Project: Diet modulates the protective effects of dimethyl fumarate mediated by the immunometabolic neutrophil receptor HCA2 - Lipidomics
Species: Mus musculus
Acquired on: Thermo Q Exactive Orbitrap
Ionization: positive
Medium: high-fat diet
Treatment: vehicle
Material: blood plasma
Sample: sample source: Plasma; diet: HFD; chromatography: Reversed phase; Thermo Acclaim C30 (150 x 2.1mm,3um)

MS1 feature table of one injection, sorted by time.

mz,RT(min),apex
798.178,3.14,1.9e6
850.531,3.14,1.4e6
724.469,3.14,1.2e6
679.682,3.14,9.5e5
1534.993,3.19,7.2e6
1274.822,3.19,6.5e6
811.177,3.19,6.4e6
1068.695,3.19,6.2e6
825.853,3.19,6.1e6
812.520,3.19,3.5e6
827.532,3.19,2.9e6
1026.658,3.19,2.2e6
1252.780,3.19,1.4e6
1297.314,3.19,1.3e6
454.290,3.23,9.5e6
1561.009,3.23,6.7e6
1093.712,3.23,5.0e6
796.502,3.23,5.0e6
511.386,3.23,4.7e6
1032.145,3.23,1.5e6
752.811,3.30,3.1e6
1081.651,3.30,2.7e6
1090.693,3.30,1.8e6
767.820,3.30,1.6e6
777.834,3.30,1.3e6
339.287,3.30,1.0e6
487.350,3.35,7.2e6
551.378,3.35,5.2e6
1002.645,3.35,4.2e6
1047.171,3.35,3.9e6
748.151,3.35,3.9e6
748.486,3.35,2.2e6
762.492,3.35,1.9e6
651.094,3.35,1.5e6
723.125,3.35,1.0e6
612.321,3.35,1.0e6
680.778,3.35,9.8e5
492.305,3.35,9.4e5
665.769,3.35,8.0e5
485.261,3.39,1.0e7
